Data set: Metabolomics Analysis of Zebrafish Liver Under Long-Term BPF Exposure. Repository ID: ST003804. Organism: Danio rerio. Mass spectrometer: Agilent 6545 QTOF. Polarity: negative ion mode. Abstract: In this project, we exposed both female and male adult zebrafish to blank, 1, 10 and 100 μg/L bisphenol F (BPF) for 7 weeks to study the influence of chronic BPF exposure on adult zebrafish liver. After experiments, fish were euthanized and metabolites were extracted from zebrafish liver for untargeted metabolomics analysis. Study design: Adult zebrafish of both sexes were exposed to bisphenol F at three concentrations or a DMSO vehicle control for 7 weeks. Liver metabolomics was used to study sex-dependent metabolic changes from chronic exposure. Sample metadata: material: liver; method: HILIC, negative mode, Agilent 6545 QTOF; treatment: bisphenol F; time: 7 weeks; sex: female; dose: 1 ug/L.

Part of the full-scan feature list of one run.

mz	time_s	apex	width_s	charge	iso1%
864.5	65	5.7e3	7	-	-
804.6	65	3.8e3	8	1	41
848.6	65	3.0e3	8	1	21
824.5	65	2.0e3	8	1	42
880.6	65	1.8e3	7	1	59
876.6	65	1.5e3	8	1	54
920.6	65	9.7e2	8	1	51
716.5	65	8.5e2	7	-	-
888.5	65	8.1e2	8	1	51
826.6	65	8.1e2	8	1	39
834.6	65	5.7e2	6	-	-
820.6	66	6.9e4	7	1	34
818.6	66	1.9e4	7	1	37
844.6	66	7.9e3	8	1	39
816.5	66	1.8e3	9	1	41
802.6	66	1.4e3	7	1	41
794.6	66	8.5e2	7	-	-
828.6	66	6.7e2	8	-	-
832.6	66	5.9e2	5	-	-
171.1	67	1.8e3	7	-	-
157.1	68	3.9e3	6	-	-
165.0	68	5.0e2	15	-	-
183.0	69	4.5e2	39	-	-
531.3	72	2.8e5	6	1	22
113.0	72	6.6e3	6	-	-
143.1	72	1.3e3	8	-	-
529.3	72	1.1e3	8	-	-
69.0	72	9.6e2	5	-	-
763.6	73	2.3e3	8	1	42
381.2	73	4.3e2	7	-	-
185.0	74	5.8e3	6	1	7
220.1	74	1.6e3	6	-	-
85.0	74	5.2e2	7	-	-
481.2	74	5.2e2	6	-	-
524.3	75	1.0e4	5	1	24
279.2	75	9.3e2	4	-	-
486.3	75	7.7e2	4	-	-
129.1	75	6.1e2	5	-	-
484.3	75	6.1e2	4	-	-
582.3	76	4.6e4	5	1	19
584.4	76	2.8e4	4	1	20
628.3	76	2.6e4	5	1	26
480.3	76	7.3e3	4	1	20
619.3	76	3.7e3	4	1	33
617.3	76	3.6e3	5	1	31
602.3	76	3.4e3	5	-	-
478.3	76	2.8e3	5	-	-
566.3	76	2.5e3	5	-	-
498.3	76	2.5e3	8	1	27
129.1	76	2.1e3	5	-	-
568.3	76	1.7e3	5	1	30
612.3	76	1.5e3	5	-	-
610.4	76	1.4e3	5	-	-
608.4	76	1.2e3	4	-	-
500.3	76	8.0e2	4	-	-
606.3	76	7.2e2	4	-	-
262.1	76	5.5e2	4	-	-
87.0	76	5.1e2	9	-	-
556.3	77	2.8e5	4	1	20
540.3	77	1.5e4	4	1	20
580.3	77	1.2e4	4	1	22
91.0	77	1.1e4	44	1	6
452.3	77	8.2e3	4	-	-
409.2	77	5.6e3	4	-	-
570.3	77	1.9e3	4	-	-
435.2	77	1.7e3	5	-	-
237.1	77	1.4e3	10	1	26
115.1	77	1.1e3	8	-	-
597.3	77	8.1e2	4	-	-
476.3	77	8.0e2	4	-	-
352.3	77	6.8e2	35	-	-
213.1	77	6.5e2	4	-	-
568.3	77	6.1e2	4	-	-
101.0	77	4.4e2	38	-	-
103.0	78	4.7e3	5	-	-
514.3	78	4.4e3	3	-	-
75.0	78	7.0e2	43	-	-
173.0	80	9.4e2	9	-	-
89.0	80	9.0e2	7	-	-
125.9	80	6.5e2	20	-	-
215.0	80	6.4e2	4	-	-
296.1	80	5.0e2	5	-	-
140.1	80	4.8e2	10	-	-
84.0	81	2.0e3	16	-	-
169.1	81	1.3e3	10	-	-
339.2	81	7.5e2	8	-	-
184.1	81	5.1e2	10	-	-
171.0	81	9.7e2	13	-	-
208.9	81	7.1e2	20	-	-
173.0	82	3.6e3	14	1	11
705.3	83	3.1e3	13	1	32
154.9	83	6.7e2	12	-	-
343.1	83	4.6e2	8	-	-
560.9	84	8.9e2	21	-	-
232.9	84	4.5e2	13	-	-
105.9	88	6.4e2	33	-	-
485.1	88	5.3e2	22	-	-
194.9	90	7.0e2	11	-	-
426.8	90	5.6e2	25	-	-
157.1	93	5.9e2	25	-	-
115.1	94	5.3e2	18	-	-
336.9	95	4.6e2	27	-	-
337.9	98	5.5e3	39	1	12
339.9	99	2.0e3	39	-	-
136.0	100	7.6e2	16	-	-
293.2	100	7.6e2	20	-	-
866.5	101	3.7e3	12	1	53
311.2	101	1.8e3	32	1	21
339.2	101	7.4e2	7	-	-
820.6	102	1.8e3	12	1	46
892.6	102	6.7e2	11	1	46
762.5	102	6.5e2	12	1	47
213.1	102	6.4e2	7	-	-
205.9	102	6.0e2	13	-	-
250.0	103	1.2e3	21	-	-
199.0	103	8.5e2	12	-	-
203.9	103	6.6e2	12	-	-
167.1	103	6.1e2	11	-	-
256.1	103	5.5e2	11	-	-
818.5	103	4.8e2	12	-	-
850.6	103	4.5e2	12	-	-
325.2	104	1.5e3	31	-	-
297.2	104	8.6e2	19	-	-
97.0	104	5.8e2	15	-	-
150.0	104	4.4e2	33	-	-
894.6	104	4.4e2	12	1	61
834.5	104	4.2e2	7	-	-
101.0	105	8.9e2	11	-	-
742.4	105	6.1e2	8	-	-
883.5	105	4.9e2	12	-	-
531.3	106	3.8e4	7	1	21
114.9	106	6.0e3	13	-	-
116.9	106	3.0e3	14	-	-
183.0	106	1.0e3	17	-	-
258.9	106	8.9e2	12	-	-
790.5	106	5.8e2	16	-	-
239.1	106	4.6e2	19	-	-
249.0	107	1.0e5	17	-	-
166.1	107	8.8e3	12	-	-
238.1	107	7.3e2	14	-	-
198.0	107	5.9e2	5	-	-
168.0	107	4.4e2	10	-	-
113.0	108	1.7e3	13	-	-
584.4	109	5.0e3	5	-	-
237.1	109	4.1e3	5	1	15
628.3	109	3.0e3	4	-	-
228.0	109	1.6e3	4	-	-
87.0	109	9.0e2	9	-	-
241.1	109	4.4e2	5	-	-
556.3	110	1.2e5	4	1	18
452.3	110	9.8e3	3	-	-
619.3	110	9.7e3	3	1	26
582.3	110	9.4e3	4	1	25
617.3	110	9.2e3	4	1	26
540.3	110	7.5e3	4	-	-
480.3	110	6.6e3	4	-	-
524.3	110	6.2e3	4	-	-
316.3	110	3.7e3	3	-	-
580.3	110	3.6e3	4	-	-
409.2	110	3.1e3	4	-	-
129.0	110	3.1e3	6	-	-
498.3	110	2.2e3	4	1	35
599.3	110	2.0e3	4	-	-
99.0	110	1.1e3	3	-	-
242.1	110	9.3e2	4	-	-
115.1	110	7.4e2	47	-	-
144.0	110	5.9e2	4	-	-
85.0	110	5.4e2	6	-	-
514.3	111	2.1e4	4	1	22
91.0	111	9.5e3	124	1	6
121.0	111	9.0e3	4	-	-
568.3	111	3.3e3	4	-	-
236.1	111	2.0e3	4	-	-
101.1	111	1.9e3	4	-	-
597.3	111	1.8e3	4	-	-
571.3	111	1.4e3	4	-	-
224.1	112	5.5e2	4	-	-
143.1	112	5.1e2	37	-	-
210.0	113	8.2e2	5	-	-
97.0	114	6.1e2	14	-	-
256.2	114	4.8e2	11	-	-
123.9	114	4.5e2	156	-	-
134.0	116	2.2e3	7	-	-
556.4	116	2.1e3	7	1	29
730.3	116	5.6e2	6	-	-
280.1	118	1.6e3	10	-	-
157.1	120	6.1e2	6	-	-
498.3	123	3.2e3	9	1	30
177.0	123	5.8e2	12	-	-
157.1	123	4.8e2	4	-	-
234.1	124	3.7e3	11	1	11
672.3	124	8.7e2	11	1	54
75.0	124	6.5e2	106	-	-
145.0	125	5.5e3	9	1	8
408.0	126	9.4e2	10	-	-
127.0	126	7.4e2	11	-	-
231.6	127	6.3e2	11	-	-
157.1	127	6.1e2	47	-	-
111.0	130	1.3e3	8	-	-
85.0	132	6.2e2	12	-	-
83.0	133	1.8e3	11	-	-
111.0	134	2.1e3	8	-	-
208.9	135	6.8e2	42	-	-
539.3	136	4.4e2	11	-	-
210.0	137	1.3e3	10	-	-
85.0	137	8.9e2	16	-	-
173.0	138	2.8e3	44	-	-
330.1	138	8.1e2	13	-	-
185.0	139	2.9e3	10	-	-
143.1	140	5.1e2	40	-	-
103.0	141	1.7e3	12	-	-
87.0	146	7.8e2	41	-	-
93.0	146	4.4e2	31	-	-
336.9	150	1.0e3	45	-	-
97.0	150	5.6e2	9	-	-
155.0	151	5.6e2	46	-	-
232.9	151	4.6e2	41	-	-
101.1	151	4.4e2	35	-	-
169.1	153	6.3e2	45	-	-
97.0	153	6.2e2	54	-	-
195.0	154	5.8e2	10	-	-
258.9	155	5.2e2	124	-	-
273.1	158	4.6e2	6	-	-
236.0	159	1.4e3	12	-	-
143.1	162	5.7e2	19	-	-
89.0	163	6.6e2	16	-	-
329.1	164	6.4e2	11	-	-
272.9	166	4.2e2	121	-	-
357.1	167	9.6e2	16	-	-
266.1	168	1.3e3	13	-	-
134.0	169	9.0e3	12	1	7
89.0	169	1.1e3	6	-	-
187.0	169	8.6e2	17	-	-
448.0	170	8.5e2	12	-	-
312.1	170	6.6e2	14	-	-
87.0	170	5.8e2	59	-	-
477.2	170	4.7e2	10	-	-
149.0	171	6.0e2	17	-	-
221.0	172	4.7e3	15	1	8
117.0	172	2.5e3	15	-	-
143.1	172	5.2e2	21	-	-
263.0	174	1.9e3	13	-	-
89.0	175	1.7e3	9	-	-
395.0	175	7.2e2	17	-	-
91.0	175	6.3e2	13	-	-
71.0	175	4.3e2	10	-	-
166.0	176	5.2e3	14	1	6
115.1	176	7.8e2	23	-	-
144.0	176	4.4e2	15	-	-
343.1	177	4.9e2	8	-	-
208.9	179	4.3e2	48	-	-
157.1	183	5.0e2	14	-	-
294.1	183	4.8e2	8	-	-
143.1	183	4.7e2	13	-	-
196.0	185	2.5e3	6	-	-
384.0	186	4.4e2	16	-	-
210.0	190	8.2e3	16	1	7
196.0	190	3.9e3	7	-	-
111.0	190	2.5e3	12	-	-
243.1	191	5.8e2	9	-	-
166.1	192	3.0e3	132	-	-
103.0	192	4.7e2	26	-	-
143.1	192	4.5e2	13	-	-
89.0	193	7.7e3	5	-	-
154.9	194	4.8e2	63	-	-
197.0	195	4.7e2	17	-	-
101.1	197	4.9e2	26	-	-
297.2	197	4.4e2	54	-	-
89.0	199	1.2e4	15	1	3
194.9	199	1.7e3	123	-	-
237.1	200	7.0e2	72	-	-
115.1	200	6.0e2	71	-	-
218.1	201	5.0e3	19	1	10
87.0	201	5.0e2	15	-	-
392.1	203	9.9e2	20	-	-
135.0	203	9.8e2	9	-	-
400.1	204	4.2e2	14	-	-
177.0	208	3.4e3	20	1	9
145.0	209	2.6e3	20	-	-
351.0	209	8.9e2	20	-	-
281.0	209	4.5e2	23	-	-
369.1	210	8.6e2	29	-	-
127.0	211	1.2e3	18	-	-
73.0	211	1.1e3	20	-	-
87.0	211	5.1e2	23	-	-
97.0	212	5.7e2	19	-	-
160.1	214	1.1e3	24	-	-
143.1	214	4.4e2	29	-	-
101.1	214	4.1e2	34	-	-
154.1	217	4.5e2	22	-	-
326.0	220	8.4e2	18	-	-
216.1	220	4.2e2	21	-	-
154.0	221	9.6e2	21	-	-
152.0	222	2.0e4	22	-	-
153.0	225	7.8e2	25	-	-
344.0	228	1.4e3	16	-	-
254.0	228	5.8e2	17	-	-
227.0	230	1.8e3	20	-	-
113.0	230	9.3e2	26	-	-
229.0	230	6.5e2	18	-	-
85.0	230	5.8e2	10	-	-
347.0	230	4.6e2	9	-	-
129.0	231	2.3e3	21	-	-
365.0	231	4.2e2	11	-	-
99.0	232	1.7e3	16	-	-
111.0	232	7.3e2	20	-	-
173.0	233	1.7e3	19	-	-
164.1	234	2.2e3	15	-	-
338.0	234	5.4e2	10	-	-
356.1	234	4.9e2	11	-	-
149.0	235	9.4e2	28	-	-
283.3	242	7.3e2	7	-	-
116.1	243	5.6e3	10	1	7
162.1	243	1.7e3	10	-	-
169.1	243	1.6e3	18	-	-
134.1	243	6.2e2	9	-	-
178.1	244	1.5e4	9	1	6
239.1	245	4.7e2	14	-	-
384.2	247	7.4e2	7	-	-
283.3	248	7.6e2	57	-	-
130.1	249	5.5e3	10	1	8
135.0	249	4.8e3	9	-	-
267.1	250	6.4e3	9	1	11
160.1	250	2.1e3	10	-	-
204.1	250	7.3e2	11	-	-
202.1	251	1.4e3	9	-	-
144.1	251	8.3e2	10	-	-
188.1	251	4.4e2	10	-	-
158.1	252	1.6e3	11	-	-
264.1	252	9.5e2	11	-	-
470.2	252	4.6e2	7	-	-
320.1	256	2.0e3	12	-	-
126.0	261	1.1e3	10	-	-
346.1	263	4.8e2	14	-	-
317.0	265	1.3e3	24	-	-
301.0	267	5.9e2	17	-	-
376.9	268	7.1e2	20	-	-
80.0	269	1.3e3	23	-	-
299.0	270	4.5e3	21	1	13
343.1	270	5.2e2	5	-	-
91.0	271	2.1e3	21	-	-
126.0	272	1.2e3	8	-	-
302.0	272	5.9e2	7	-	-
125.0	273	7.3e4	23	1	2
128.0	273	8.2e3	6	1	7
315.0	274	2.2e3	5	-	-
277.0	274	4.6e2	6	-	-
146.0	275	3.0e3	7	-	-
203.0	275	1.1e3	5	-	-
138.0	275	9.4e2	6	-	-
144.0	275	5.1e2	5	-	-
189.0	276	1.6e4	6	1	7
179.1	276	3.3e3	6	-	-
129.0	276	1.1e3	9	-	-
151.0	277	1.3e3	11	-	-
187.1	277	1.1e3	6	-	-
148.0	277	8.1e2	7	-	-
203.1	278	1.6e3	7	-	-
91.0	279	3.5e3	84	-	-
195.0	279	6.7e2	4	-	-
232.9	279	4.8e2	4	-	-
202.1	282	3.6e3	9	1	10
270.9	283	2.7e3	9	-	-
272.9	283	2.5e3	9	-	-
330.9	283	8.6e2	7	-	-
332.9	283	8.5e2	8	-	-
80.9	284	1.1e4	8	-	-
78.9	284	8.7e3	8	-	-
254.9	284	4.8e3	8	1	10
252.9	284	4.4e3	8	1	11
142.9	284	1.2e3	7	-	-
140.9	284	1.1e3	7	-	-
169.9	285	5.1e2	7	-	-
171.0	288	8.3e2	22	-	-
366.1	289	6.2e2	9	-	-
153.0	290	8.3e2	5	-	-
336.9	290	6.7e2	10	-	-
146.1	290	4.8e2	6	-	-
173.0	291	4.8e3	8	1	9
154.9	291	9.0e2	7	-	-
327.0	291	4.3e2	5	-	-
211.0	292	8.0e2	5	-	-
184.1	292	6.0e2	57	-	-
236.1	292	4.7e2	5	-	-
105.0	293	4.4e2	6	-	-
101.0	293	4.2e2	24	-	-
116.1	294	2.7e3	8	-	-
286.9	296	8.4e2	16	-	-
125.9	296	5.6e2	21	-	-
210.9	297	3.0e3	15	1	19
131.0	297	6.4e2	10	-	-
348.9	297	5.9e2	14	-	-
288.9	297	4.5e2	14	-	-
208.9	298	6.5e3	15	1	11
229.0	298	1.5e3	15	-	-
173.1	298	8.3e2	4	-	-
246.1	298	8.0e2	10	-	-
97.0	299	1.2e4	8	-	-
99.0	299	3.8e3	8	-	-
114.1	299	2.5e3	9	-	-
